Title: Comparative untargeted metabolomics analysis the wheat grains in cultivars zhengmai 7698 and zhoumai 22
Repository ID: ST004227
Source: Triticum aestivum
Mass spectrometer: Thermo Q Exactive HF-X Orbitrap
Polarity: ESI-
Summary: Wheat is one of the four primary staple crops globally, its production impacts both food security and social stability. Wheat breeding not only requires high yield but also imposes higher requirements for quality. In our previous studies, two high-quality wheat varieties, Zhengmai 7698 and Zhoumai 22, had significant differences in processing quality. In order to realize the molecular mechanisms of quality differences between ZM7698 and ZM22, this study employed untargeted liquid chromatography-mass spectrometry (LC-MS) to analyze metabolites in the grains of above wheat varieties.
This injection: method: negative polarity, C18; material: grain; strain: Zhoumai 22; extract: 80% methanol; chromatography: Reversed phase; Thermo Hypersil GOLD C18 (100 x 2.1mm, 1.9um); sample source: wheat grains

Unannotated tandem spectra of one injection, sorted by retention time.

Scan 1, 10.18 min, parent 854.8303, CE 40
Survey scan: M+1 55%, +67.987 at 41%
60.9298:2042
245.7592:1947
300.9816:9999
359.7250:1825
483.4769:1869
499.6084:2123
583.7872:1881

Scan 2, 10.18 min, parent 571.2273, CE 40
70.9362:1033
78.9586:5195
124.8973:1091
132.9627:961
152.9948:9999
255.2359:2978
301.0025:6157
334.2825:1136
435.2572:2610
503.2494:1306

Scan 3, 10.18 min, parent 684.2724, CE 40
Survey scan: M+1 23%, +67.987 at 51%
221.7503:6440
221.7786:3059
233.1707:3340
280.2047:2917
300.9448:3144
301.0089:9999

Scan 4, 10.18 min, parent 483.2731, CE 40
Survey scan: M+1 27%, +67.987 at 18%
78.9579:1460
112.9846:2622
152.9952:2741
213.8283:4311
213.8529:409
227.0331:464
255.2330:9584
259.1517:266
279.2331:2986
300.9920:1252
347.2200:3081
451.2478:336
483.2725:9999

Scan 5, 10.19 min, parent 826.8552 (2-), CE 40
137.3349:206
168.0422:323
215.1086:2302
277.2170:383
279.2332:9999
279.2682:473
281.2480:438
300.9889:719
766.5406:8066
1083.4476:226
1299.3993:267

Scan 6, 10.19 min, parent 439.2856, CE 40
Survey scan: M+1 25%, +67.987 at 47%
112.9857:6550
123.0454:3823
135.0459:5114
150.1369:1564
151.0405:3175
179.0340:8156
220.9658:2339
277.3119:1799
300.9899:9999
302.1555:2518
366.3893:1593
380.9944:1766

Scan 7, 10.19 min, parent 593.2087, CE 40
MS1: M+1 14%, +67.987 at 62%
78.9579:4406
96.9697:914
112.9856:1143
152.9952:9999
157.8188:629
174.9789:1077
220.9843:3706
279.2376:1002
281.2512:1323
300.9792:6000
310.9550:918
328.9643:958
349.2395:1125
457.2427:1511
533.3536:1426
547.2101:822

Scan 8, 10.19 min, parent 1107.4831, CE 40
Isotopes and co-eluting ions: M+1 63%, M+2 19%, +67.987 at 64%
145.1365:3056
300.9873:9999
317.9362:2883
362.1785:3183
377.6796:3266
835.5456:4040
846.7677:3828

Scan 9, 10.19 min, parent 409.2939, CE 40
78.9579:4104
96.9689:392
118.9661:418
152.9950:9999
160.9768:464
279.2352:262
300.9905:2392
341.3066:5869
361.1726:318

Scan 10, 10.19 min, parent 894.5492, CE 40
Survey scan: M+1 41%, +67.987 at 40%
98.0479:1791
149.0531:1772
221.7615:3718
235.7408:1839
300.9865:9999
629.5999:2077
710.1902:1877
825.3054:2241

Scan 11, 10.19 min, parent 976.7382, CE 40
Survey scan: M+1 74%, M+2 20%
78.9580:2401
152.9957:548
211.9146:376
222.1374:358
255.2327:4372
279.2333:9999
300.9919:436
495.8275:414
753.3364:355
976.7410:7665

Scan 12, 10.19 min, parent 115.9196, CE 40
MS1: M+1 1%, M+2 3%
50.2612:831
62.4246:1872
63.1625:771
64.4323:782
74.6467:733
79.0391:920
99.9253:1949
110.5161:767
115.9198:9999

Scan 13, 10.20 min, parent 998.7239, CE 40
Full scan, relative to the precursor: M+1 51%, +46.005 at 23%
127.1399:1288
138.0469:1369
279.2333:9057
300.9807:9999
301.0226:2700
313.2055:1605
606.0236:1680
674.4456:1638
710.0922:2481
998.7249:7582

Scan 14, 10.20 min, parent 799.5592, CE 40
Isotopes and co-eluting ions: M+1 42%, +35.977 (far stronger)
60.7273:848
61.6292:896
105.5987:989
133.2251:1119
215.7458:9999
249.0575:1015
300.9966:3388
680.0422:1078

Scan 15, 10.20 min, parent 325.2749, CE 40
59.0131:1194
59.9826:301
78.9585:485
140.0581:331
152.9973:399
180.9236:801
183.0115:1817
215.7645:1535
215.7912:2253
253.2561:496
255.2375:462
264.9921:771
279.2382:1044
281.2891:1196
300.9842:956
304.9866:428
325.2751:9999

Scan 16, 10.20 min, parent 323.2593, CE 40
76.8882:567
85.0653:525
100.8599:489
120.0634:536
178.9936:712
186.9393:1058
215.2078:4768
215.2331:1041
216.9920:704
254.9892:640
255.2333:5971
262.9954:655
279.2693:7060
300.9713:1079
301.0121:1069
302.9901:876
323.2636:9999

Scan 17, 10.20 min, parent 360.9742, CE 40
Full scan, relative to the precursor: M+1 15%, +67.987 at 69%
89.0232:9999
96.9596:722
112.9856:1880
157.0110:9521
191.1742:684
224.9996:848
293.1831:1877
300.9902:4287
320.9985:882
340.9977:936

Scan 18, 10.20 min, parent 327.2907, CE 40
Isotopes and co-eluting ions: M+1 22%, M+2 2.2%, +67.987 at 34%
50.8982:121
59.0127:4834
71.0490:119
102.9477:620
110.0505:143
142.9702:113
146.9373:665
190.9310:471
215.1080:1526
281.2875:280
300.9769:367
327.2906:9999

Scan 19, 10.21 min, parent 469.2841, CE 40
79.9560:539
96.9589:3850
103.8894:360
112.9844:3166
152.9947:320
180.9731:396
248.9609:1003
300.9897:1015
469.2844:9999

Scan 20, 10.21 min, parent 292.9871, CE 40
89.0233:7848
96.9590:9999
156.9980:1010
157.0108:4721
165.9624:428
214.1499:1520
214.1751:6137
221.1560:684
236.1075:616
252.9917:774
292.9840:602

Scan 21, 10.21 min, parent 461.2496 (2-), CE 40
75.1139:751
78.9584:2084
82.8375:690
110.9751:833
123.0448:1885
141.7552:616
152.9952:8764
179.3932:916
214.8407:9999
233.4451:664
255.1083:705
279.2331:8525
301.0021:2289
316.8480:701
324.9691:2612
325.2780:1351
374.0385:696
392.9557:1412
393.2713:1180

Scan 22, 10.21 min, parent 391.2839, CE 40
89.0235:357
112.9858:395
186.9401:409
213.1070:267
214.7848:324
214.8290:1562
214.8661:637
214.9288:257
221.7470:641
255.2341:1775
279.2743:1150
281.7679:249
294.7796:326
295.0744:363
300.9894:549
323.2586:1271
323.2974:1449
350.9910:383
371.0089:279
391.2834:9999

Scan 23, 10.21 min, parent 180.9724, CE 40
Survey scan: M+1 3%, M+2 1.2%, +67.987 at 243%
112.9846:9999

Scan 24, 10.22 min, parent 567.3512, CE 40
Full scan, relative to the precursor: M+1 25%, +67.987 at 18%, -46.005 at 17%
60.9025:1514
114.9882:1943
125.0965:8442
130.9843:4116
152.9962:2998
158.9779:9872
187.0995:2575
226.9691:6576
255.2368:6264
281.2505:2398
282.2563:1826
294.9572:2661
300.9833:9999
499.3720:4143
507.3350:2895
521.3546:5361
567.3581:2907

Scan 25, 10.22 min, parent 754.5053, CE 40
71.0169:2556
102.0652:3025
111.9532:2629
152.9961:3952
216.8398:2656
221.7508:6489
264.9403:2636
279.2367:4846
300.9961:9999
301.0545:3071
527.6468:3659
710.8442:3239

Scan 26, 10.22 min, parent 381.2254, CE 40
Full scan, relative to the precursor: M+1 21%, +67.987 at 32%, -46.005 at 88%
75.0076:9999
89.0276:619
96.9594:1545
146.9612:985
174.9572:1401
176.9615:928
184.2371:610
216.9928:773
255.2328:5317
300.9658:1269
301.0079:2097
313.2383:4460
323.2253:1131
335.3369:1095
340.9879:818
367.3705:626
381.2290:6699

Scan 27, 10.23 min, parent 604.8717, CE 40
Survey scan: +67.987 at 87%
63.0735:1659
100.8505:1561
164.0845:1603
196.8470:1444
248.9593:1549
301.0005:9999
424.8456:1638

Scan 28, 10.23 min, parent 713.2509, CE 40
67.0093:1448
78.9583:1947
152.9969:2057
253.2199:1564
255.2367:1684
279.2379:1987
300.9916:9999
308.3804:1369
710.4773:2888

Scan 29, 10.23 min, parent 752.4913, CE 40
57.0506:820
78.9582:1460
137.8891:880
145.0058:804
152.9958:1166
214.8208:1179
214.8453:9999
244.7747:871
279.2334:1203
289.8924:865
300.9805:2644

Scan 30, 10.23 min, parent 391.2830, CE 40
55.0572:346
89.0244:355
112.9851:553
113.9910:352
255.2323:1738
279.2740:1274
300.9650:1140
301.0097:1853
309.9716:330
323.2638:1581
323.3004:884
341.2485:420
351.0180:418
391.2840:9999
